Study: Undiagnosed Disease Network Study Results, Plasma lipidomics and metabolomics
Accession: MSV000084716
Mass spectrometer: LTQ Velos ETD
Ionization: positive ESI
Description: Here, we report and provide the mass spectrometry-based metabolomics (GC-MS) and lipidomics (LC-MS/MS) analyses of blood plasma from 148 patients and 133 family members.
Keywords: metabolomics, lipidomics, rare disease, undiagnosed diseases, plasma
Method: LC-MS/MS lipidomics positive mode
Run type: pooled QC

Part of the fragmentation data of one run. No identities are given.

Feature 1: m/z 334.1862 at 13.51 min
97.043 [28.4]
99.056 [17.0]
101.063 [24.7]
113.065 [17.5]
115.111 [21.3]
149.155 [19.4]
157.111 [21.3]
171.122 [23.8]
316.224 [83.6]
317.138 [100.0]

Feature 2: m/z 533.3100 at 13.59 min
403.286 [16.8]
445.316 [13.0]
473.286 [30.9]
474.006 [10.2]
475.216 [27.5]
497.415 [14.8]
498.337 [13.3]
515.346 [100.0]
516.325 [35.7]
524.894 [51.7]

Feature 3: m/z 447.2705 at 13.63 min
99.122 [21.2]
141.097 [26.7]
157.022 [18.6]
169.104 [21.2]
290.226 [23.5]
318.257 [38.5]
412.996 [45.7]
429.507 [19.7]
430.346 [46.8]
431.263 [100.0]

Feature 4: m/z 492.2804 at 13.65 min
111.040 [10.7]
123.100 [10.8]
270.211 [62.6]
362.246 [21.2]
432.251 [22.8]
457.176 [15.8]
473.470 [21.9]
474.401 [100.0]
475.290 [54.7]
483.719 [16.4]

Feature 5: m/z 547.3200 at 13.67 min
417.299 [13.9]
459.357 [9.0]
487.371 [18.6]
489.377 [24.2]
511.236 [11.7]
512.391 [11.6]
528.639 [17.3]
529.465 [100.0]
530.388 [47.3]
539.005 [7.1]

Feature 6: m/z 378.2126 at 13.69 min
97.046 [44.3]
99.042 [54.3]
101.066 [41.4]
113.137 [43.9]
115.092 [65.6]
123.074 [37.3]
157.084 [41.4]
318.273 [29.7]
360.247 [100.0]
361.157 [87.1]

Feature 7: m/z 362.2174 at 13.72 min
97.051 [11.5]
99.072 [16.1]
101.055 [8.8]
111.132 [6.4]
113.080 [14.2]
123.102 [6.4]
157.094 [9.3]
327.118 [10.1]
344.272 [20.8]
345.145 [100.0]

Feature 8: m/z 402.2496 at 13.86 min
283.270 [100.0]
284.322 [50.3]
329.200 [83.4]
343.243 [15.4]
345.272 [10.0]
357.238 [8.5]
361.355 [10.5]
384.386 [12.1]
385.355 [62.3]
386.228 [30.6]

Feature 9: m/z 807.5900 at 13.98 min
184.059 [100.0]
185.107 [9.0]
435.334 [31.1]
436.365 [25.0]
748.640 [15.8]
749.650 [21.2]
769.690 [10.9]
770.680 [5.8]
771.565 [5.5]
789.621 [8.0]

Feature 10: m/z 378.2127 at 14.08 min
97.131 [46.6]
99.093 [62.8]
101.078 [30.9]
111.146 [31.3]
113.051 [42.3]
115.111 [38.5]
248.216 [34.1]
318.264 [33.7]
360.303 [73.3]
361.297 [100.0]

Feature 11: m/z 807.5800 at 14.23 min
184.035 [100.0]
185.063 [8.5]
435.358 [10.9]
436.402 [8.9]
747.525 [3.2]
748.676 [6.6]
749.672 [7.1]
769.701 [8.4]
770.734 [7.5]
771.712 [4.1]

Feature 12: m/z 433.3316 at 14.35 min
85.118 [41.8]
127.072 [64.3]
141.145 [77.6]
275.110 [58.6]
289.120 [72.4]
293.223 [33.8]
307.203 [25.5]
415.332 [41.8]
416.284 [44.9]
433.326 [100.0]

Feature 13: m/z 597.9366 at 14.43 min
123.042 [46.0]
181.082 [17.8]
209.079 [17.1]
223.093 [19.2]
237.110 [20.8]
267.122 [20.1]
295.153 [23.7]
311.295 [17.1]
331.131 [100.0]
387.195 [39.6]

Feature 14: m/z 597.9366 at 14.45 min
327.192 [12.1]
353.314 [12.1]
387.193 [58.8]
467.272 [14.8]
537.820 [100.0]
539.247 [15.3]
540.427 [13.4]
579.354 [26.6]
580.376 [39.6]
581.444 [95.4]

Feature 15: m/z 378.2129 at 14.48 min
97.068 [49.4]
111.132 [24.5]
113.032 [43.9]
123.136 [36.1]
137.136 [17.6]
141.141 [29.2]
157.106 [53.2]
248.131 [35.7]
360.279 [100.0]
361.218 [77.0]

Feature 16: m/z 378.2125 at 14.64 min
99.041 [58.6]
111.105 [18.9]
115.122 [46.1]
123.142 [43.2]
157.157 [38.4]
248.155 [38.7]
320.285 [17.9]
343.284 [22.3]
360.295 [98.7]
361.258 [100.0]

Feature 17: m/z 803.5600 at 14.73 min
184.124 [8.4]
219.140 [100.0]
220.167 [76.2]
221.173 [17.4]
673.385 [7.3]
729.191 [7.4]
730.432 [16.3]
785.015 [13.9]
785.880 [28.3]
786.584 [67.7]

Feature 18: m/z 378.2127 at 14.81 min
98.998 [50.0]
113.100 [25.7]
115.119 [32.3]
140.964 [31.7]
157.111 [31.5]
248.293 [33.3]
318.211 [33.3]
343.225 [27.2]
360.196 [100.0]
361.168 [72.5]

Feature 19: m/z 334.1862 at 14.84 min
99.097 [22.2]
101.057 [18.5]
115.080 [19.2]
157.085 [23.6]
167.180 [18.0]
169.083 [24.3]
171.104 [26.4]
215.156 [18.1]
316.253 [53.8]
317.149 [100.0]

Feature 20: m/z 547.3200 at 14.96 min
347.190 [7.4]
417.216 [21.4]
459.273 [15.1]
487.365 [18.1]
489.248 [17.3]
511.378 [13.0]
512.319 [9.9]
528.710 [25.1]
529.477 [100.0]
530.378 [41.3]

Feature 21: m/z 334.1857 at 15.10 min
97.073 [28.4]
111.058 [18.9]
115.136 [19.4]
157.145 [22.8]
167.033 [19.3]
274.271 [21.1]
299.223 [19.3]
316.235 [69.5]
317.179 [100.0]
320.295 [19.8]

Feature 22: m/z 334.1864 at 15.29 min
101.082 [30.2]
115.151 [26.1]
149.107 [23.9]
157.187 [38.4]
169.183 [22.3]
171.043 [24.7]
274.134 [25.1]
299.211 [18.5]
316.232 [73.6]
317.134 [100.0]

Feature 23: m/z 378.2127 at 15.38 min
97.121 [31.2]
99.088 [55.8]
101.042 [21.7]
113.104 [37.4]
115.120 [29.4]
157.049 [63.1]
248.189 [51.5]
318.279 [20.6]
360.250 [100.0]
361.173 [82.1]

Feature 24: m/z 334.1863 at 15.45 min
97.124 [22.9]
101.094 [20.9]
113.131 [16.9]
115.139 [17.7]
169.135 [20.1]
171.076 [30.3]
215.223 [15.7]
274.310 [20.6]
316.246 [62.9]
317.180 [100.0]

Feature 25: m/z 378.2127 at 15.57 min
97.129 [57.0]
99.100 [98.2]
112.998 [45.5]
115.058 [60.6]
123.137 [41.1]
141.137 [36.0]
157.148 [46.4]
248.261 [36.7]
360.317 [94.0]
361.322 [100.0]

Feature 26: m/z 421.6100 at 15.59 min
121.138 [100.0]
321.145 [6.9]
361.841 [4.6]

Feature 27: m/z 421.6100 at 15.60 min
88.107 [82.2]
121.146 [51.8]
321.266 [12.2]
333.261 [13.8]
361.132 [26.9]
363.252 [15.3]
375.351 [14.2]
385.382 [14.4]
403.312 [100.0]
404.328 [23.2]

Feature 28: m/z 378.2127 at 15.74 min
97.053 [35.4]
99.128 [60.0]
101.093 [40.5]
111.119 [26.3]
112.966 [48.6]
115.053 [29.8]
123.050 [42.8]
248.243 [26.7]
360.233 [100.0]
361.264 [72.4]

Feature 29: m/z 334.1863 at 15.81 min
97.110 [26.4]
99.098 [21.2]
101.055 [33.7]
113.094 [28.7]
115.103 [28.9]
157.099 [17.0]
169.152 [27.4]
171.100 [27.1]
316.210 [78.2]
317.139 [100.0]

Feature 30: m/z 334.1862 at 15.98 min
97.121 [20.0]
113.040 [27.4]
149.125 [16.4]
157.153 [17.8]
169.041 [26.0]
171.158 [36.6]
215.269 [13.9]
274.163 [16.3]
316.234 [64.3]
317.207 [100.0]

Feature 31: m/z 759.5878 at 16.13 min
184.114 [56.6]
281.092 [58.1]
618.569 [43.4]
629.355 [63.0]
699.356 [75.0]
700.406 [100.0]
701.349 [55.0]
740.981 [70.2]
741.677 [93.4]
742.682 [82.8]

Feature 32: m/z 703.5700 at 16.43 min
184.067 [100.0]
185.027 [27.4]
186.062 [8.8]
684.565 [5.5]
685.611 [10.6]

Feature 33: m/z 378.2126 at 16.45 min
97.021 [47.1]
99.060 [79.4]
113.126 [49.9]
115.103 [55.1]
157.097 [48.5]
248.173 [47.7]
318.143 [30.2]
360.333 [88.8]
361.269 [100.0]
369.085 [34.2]

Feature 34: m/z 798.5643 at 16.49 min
184.026 [100.0]
503.348 [5.2]
738.517 [4.5]
739.553 [3.7]
740.536 [6.0]
798.576 [7.8]

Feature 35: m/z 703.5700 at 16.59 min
184.048 [100.0]
185.037 [26.4]
186.053 [11.1]
684.572 [4.1]
685.569 [13.5]

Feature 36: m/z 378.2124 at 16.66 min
97.053 [37.5]
99.055 [68.2]
101.132 [32.4]
113.024 [52.8]
115.141 [39.8]
248.194 [35.7]
318.229 [26.7]
343.257 [26.4]
360.311 [100.0]
361.256 [80.8]

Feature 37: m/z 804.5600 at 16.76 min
184.019 [100.0]
744.522 [10.6]
745.517 [6.5]
787.656 [3.1]

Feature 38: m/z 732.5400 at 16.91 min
184.026 [100.0]
185.043 [24.6]
186.031 [8.1]
732.534 [7.0]

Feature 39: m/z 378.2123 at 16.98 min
97.124 [49.6]
99.091 [65.5]
113.094 [32.0]
115.095 [39.6]
157.123 [51.7]
248.253 [32.8]
318.052 [34.2]
343.212 [39.5]
360.252 [83.9]
361.228 [100.0]

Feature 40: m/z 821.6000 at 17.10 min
184.038 [100.0]
185.035 [7.4]
783.691 [14.8]
785.706 [4.9]

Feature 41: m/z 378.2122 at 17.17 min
99.078 [54.0]
111.085 [28.4]
113.115 [32.6]
115.083 [38.7]
123.093 [23.7]
141.170 [20.0]
157.168 [48.3]
248.245 [33.9]
360.205 [100.0]
361.172 [68.7]

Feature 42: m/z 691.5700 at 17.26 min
125.000 [3.4]
184.074 [100.0]
185.077 [27.6]
186.078 [12.3]

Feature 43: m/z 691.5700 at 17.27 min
184.051 [100.0]
185.043 [29.9]
186.050 [12.1]
672.662 [3.8]
673.594 [13.6]

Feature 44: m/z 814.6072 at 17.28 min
146.982 [34.3]
184.073 [32.7]
513.239 [3.0]
609.488 [17.8]
631.470 [100.0]
755.461 [16.7]

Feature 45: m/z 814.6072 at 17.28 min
631.575 [11.5]
754.595 [4.0]
755.494 [100.0]
756.580 [85.5]

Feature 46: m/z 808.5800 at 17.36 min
184.069 [100.0]
185.047 [16.5]

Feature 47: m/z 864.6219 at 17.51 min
184.073 [35.6]
524.454 [17.5]
780.748 [23.9]
783.701 [82.7]
805.511 [20.6]
806.627 [30.7]
807.721 [100.0]
809.486 [20.2]
847.719 [33.3]
848.620 [17.1]

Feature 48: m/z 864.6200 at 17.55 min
184.019 [52.2]
779.704 [91.1]
784.744 [85.5]
804.811 [40.6]
805.638 [40.5]
806.723 [100.0]
828.835 [13.9]
847.106 [18.9]
847.987 [14.1]
864.615 [64.7]

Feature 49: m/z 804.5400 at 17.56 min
146.982 [36.2]
184.074 [14.1]
598.493 [12.3]
599.496 [4.9]
619.471 [16.3]
620.474 [100.0]
621.478 [42.2]
744.467 [36.4]
745.472 [17.9]
804.544 [8.9]

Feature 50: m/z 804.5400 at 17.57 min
620.499 [10.9]
621.506 [5.1]
743.894 [15.0]
744.619 [100.0]
745.447 [35.3]

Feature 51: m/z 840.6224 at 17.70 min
184.127 [5.1]
502.344 [4.1]
657.528 [6.8]
780.679 [3.6]
781.558 [22.9]
782.651 [100.0]
804.656 [4.3]
840.616 [12.5]

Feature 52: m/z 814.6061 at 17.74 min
125.000 [6.8]
184.074 [100.0]
185.789 [5.7]
321.986 [5.9]
339.079 [5.8]
353.167 [6.0]
502.329 [44.4]
503.334 [25.0]
504.343 [10.2]
814.605 [7.0]

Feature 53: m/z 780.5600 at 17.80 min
184.060 [100.0]
596.478 [9.0]
597.569 [5.4]
719.697 [13.3]
720.512 [92.1]
721.475 [42.9]

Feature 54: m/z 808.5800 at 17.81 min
184.058 [100.0]
185.054 [17.3]
186.048 [3.5]
624.549 [4.0]
747.580 [8.8]
748.572 [44.9]
749.545 [14.5]
808.591 [4.0]

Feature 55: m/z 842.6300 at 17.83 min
502.353 [15.3]
600.138 [25.3]
782.595 [14.0]
783.562 [45.3]
784.656 [33.5]
804.590 [100.0]
805.575 [31.1]
806.708 [13.1]
824.492 [20.3]
825.524 [13.4]

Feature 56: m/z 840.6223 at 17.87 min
560.394 [11.8]
657.619 [15.6]
781.431 [95.2]
782.593 [100.0]
804.632 [10.8]
805.499 [7.4]
808.754 [41.3]
810.943 [6.5]
822.725 [16.2]
823.592 [11.6]

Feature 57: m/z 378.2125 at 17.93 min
99.035 [62.4]
113.130 [21.9]
123.023 [28.1]
141.063 [23.1]
157.125 [36.1]
248.148 [27.9]
318.115 [17.4]
343.291 [18.8]
360.267 [100.0]
361.247 [86.5]

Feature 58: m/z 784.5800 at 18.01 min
184.079 [100.0]
185.041 [17.6]
186.045 [3.8]
724.552 [5.7]
725.561 [4.2]

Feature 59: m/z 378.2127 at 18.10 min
97.130 [27.2]
99.021 [53.0]
111.141 [28.2]
115.117 [37.3]
157.114 [33.5]
248.206 [35.5]
318.238 [28.3]
343.215 [22.7]
360.290 [100.0]
361.163 [67.6]

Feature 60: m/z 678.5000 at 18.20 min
95.085 [4.4]
109.101 [4.0]
121.101 [3.0]
184.074 [21.8]
209.190 [3.5]
210.194 [3.5]
535.472 [11.5]
536.476 [14.5]
537.479 [100.0]

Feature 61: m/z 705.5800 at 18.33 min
184.038 [100.0]
185.069 [25.3]
186.058 [9.3]
686.640 [5.4]
687.678 [11.4]

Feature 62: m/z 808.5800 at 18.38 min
184.059 [100.0]
185.055 [17.4]

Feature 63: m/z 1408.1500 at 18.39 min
703.646 [85.7]
704.571 [100.0]
705.517 [21.9]
717.622 [3.8]
718.615 [4.4]
886.673 [62.0]
887.640 [84.4]
888.583 [21.1]

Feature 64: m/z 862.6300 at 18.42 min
520.496 [38.9]
538.468 [15.3]
844.642 [100.0]

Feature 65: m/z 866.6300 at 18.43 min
522.643 [3.7]
683.906 [3.2]
806.662 [4.1]
807.695 [13.6]
808.738 [100.0]
828.762 [6.1]
829.691 [3.2]
846.711 [3.2]
848.716 [15.6]

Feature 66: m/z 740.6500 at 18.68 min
184.002 [100.0]
185.003 [22.8]
186.043 [8.4]
599.528 [7.4]
710.869 [5.2]
722.720 [11.8]

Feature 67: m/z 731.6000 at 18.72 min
184.085 [100.0]
185.054 [20.3]
186.135 [5.4]
713.784 [11.2]

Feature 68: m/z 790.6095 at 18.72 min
184.016 [39.3]
649.582 [7.1]
730.543 [3.1]
731.585 [7.0]
732.621 [100.0]

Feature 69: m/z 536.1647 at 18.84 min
147.066 [12.9]
149.045 [48.4]
221.085 [13.9]
281.052 [100.0]
299.062 [71.7]
326.967 [11.3]
341.018 [15.4]
344.977 [16.9]
359.029 [10.7]
415.037 [50.7]

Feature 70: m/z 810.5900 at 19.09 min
184.040 [100.0]
185.051 [19.9]
186.025 [4.0]

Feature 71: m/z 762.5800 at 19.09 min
125.000 [3.3]
184.074 [100.0]
185.077 [42.5]
186.078 [45.8]
187.081 [9.5]

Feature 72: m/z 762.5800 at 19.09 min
184.038 [100.0]
185.058 [54.3]
186.041 [58.0]
187.015 [12.1]

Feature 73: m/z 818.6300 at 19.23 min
184.083 [100.0]
759.538 [20.7]
760.577 [37.0]
780.622 [9.9]
781.637 [3.2]
786.647 [7.9]

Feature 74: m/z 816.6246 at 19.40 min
184.053 [100.0]
502.359 [7.0]
504.400 [15.3]
506.369 [5.0]
526.398 [7.0]
550.440 [9.9]
674.998 [33.4]
675.739 [21.4]
757.605 [6.9]
758.630 [34.6]

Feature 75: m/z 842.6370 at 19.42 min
113.992 [5.6]
146.982 [41.7]
184.074 [72.2]
213.205 [5.1]
343.727 [5.3]
637.523 [13.8]
659.502 [100.0]
727.235 [4.9]
780.445 [4.9]
783.501 [9.8]

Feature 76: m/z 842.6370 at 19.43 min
659.653 [10.5]
783.573 [100.0]
784.696 [24.2]

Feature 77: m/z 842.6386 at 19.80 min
184.170 [13.3]
550.412 [3.6]
782.652 [5.7]
783.600 [42.6]
784.663 [100.0]

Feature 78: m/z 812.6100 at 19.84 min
184.030 [100.0]
185.041 [18.4]

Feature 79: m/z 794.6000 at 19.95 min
184.053 [100.0]
185.047 [16.3]
526.356 [3.8]
527.398 [6.1]
611.621 [3.5]
735.555 [27.3]

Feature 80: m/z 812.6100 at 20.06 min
184.067 [100.0]
185.021 [17.8]
752.508 [5.9]
753.460 [3.7]

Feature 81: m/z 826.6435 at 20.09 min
184.166 [34.8]
464.407 [31.7]
643.595 [12.7]
767.628 [100.0]
768.717 [93.4]
790.758 [14.8]
791.671 [13.2]
794.813 [16.5]
808.693 [34.8]
809.769 [14.5]

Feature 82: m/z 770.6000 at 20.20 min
184.012 [100.0]
185.022 [22.4]
186.030 [6.4]

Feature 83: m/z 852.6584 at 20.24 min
669.670 [12.7]
735.801 [19.6]
792.556 [31.3]
793.654 [100.0]
794.773 [77.9]
817.617 [8.7]
820.666 [7.3]
832.665 [9.9]
834.651 [6.8]
835.590 [9.9]

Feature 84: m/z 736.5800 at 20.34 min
184.074 [100.0]
185.077 [23.3]
186.078 [10.0]

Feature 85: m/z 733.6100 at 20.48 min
184.073 [100.0]
185.077 [26.5]
186.078 [10.1]

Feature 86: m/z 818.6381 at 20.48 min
184.044 [18.7]
690.317 [5.1]
758.964 [10.4]
759.593 [25.6]
760.624 [100.0]

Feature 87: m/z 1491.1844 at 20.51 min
731.692 [51.5]
745.690 [3.5]
760.656 [76.5]
774.709 [8.3]
943.124 [9.3]
943.771 [100.0]

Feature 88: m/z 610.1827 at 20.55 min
149.045 [14.7]
221.085 [30.9]
239.095 [9.4]
267.000 [9.9]
281.051 [19.8]
285.010 [23.2]
299.062 [14.2]
355.071 [100.0]
400.985 [14.8]
415.037 [10.7]

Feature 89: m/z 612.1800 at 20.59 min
149.045 [27.5]
221.085 [40.5]
281.051 [19.8]
283.049 [14.9]
285.010 [25.6]
287.007 [19.4]
355.071 [62.4]
356.071 [49.5]
357.068 [100.0]
402.983 [16.4]

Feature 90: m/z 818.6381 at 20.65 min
184.012 [21.5]
690.095 [3.4]
759.809 [11.9]
760.622 [100.0]

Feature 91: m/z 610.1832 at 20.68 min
149.045 [13.9]
221.085 [30.2]
239.095 [9.3]
266.999 [10.2]
281.051 [18.6]
285.010 [20.3]
299.062 [14.6]
355.071 [100.0]
400.985 [15.1]
415.037 [9.8]

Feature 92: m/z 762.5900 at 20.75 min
184.071 [100.0]
185.062 [26.8]
186.053 [11.6]
378.331 [3.7]

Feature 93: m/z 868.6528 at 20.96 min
266.125 [6.0]
502.323 [92.1]
504.369 [14.5]
506.450 [30.3]
584.366 [28.4]
588.438 [6.2]
603.633 [14.3]
808.630 [100.0]
809.940 [47.9]
810.696 [84.6]

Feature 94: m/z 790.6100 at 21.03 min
125.000 [3.6]
184.074 [100.0]
185.077 [40.7]
186.078 [40.9]
187.081 [8.5]

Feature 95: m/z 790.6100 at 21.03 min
184.063 [100.0]
185.047 [40.9]
186.028 [36.7]
187.046 [7.8]

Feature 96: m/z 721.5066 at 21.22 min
184.112 [100.0]
185.063 [9.1]
575.513 [9.1]
597.555 [21.2]
616.543 [5.5]
661.695 [11.0]
663.425 [8.7]
675.541 [5.1]
703.654 [15.0]
704.646 [7.1]

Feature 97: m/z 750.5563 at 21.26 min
146.982 [12.9]
184.074 [100.0]
185.077 [22.1]
186.078 [6.7]
387.289 [3.1]
604.538 [3.3]
626.518 [5.4]

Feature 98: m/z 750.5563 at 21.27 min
184.072 [86.0]
185.081 [17.8]
364.294 [18.7]
387.303 [7.4]
390.320 [22.7]
392.366 [15.3]
625.639 [82.9]
626.640 [100.0]
707.609 [6.9]
732.635 [12.5]

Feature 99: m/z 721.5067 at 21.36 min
184.074 [100.0]
185.077 [28.5]
186.078 [14.4]

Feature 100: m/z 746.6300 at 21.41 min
184.077 [85.3]
185.097 [12.6]
603.657 [8.8]
604.693 [15.2]
605.626 [100.0]
728.812 [9.3]
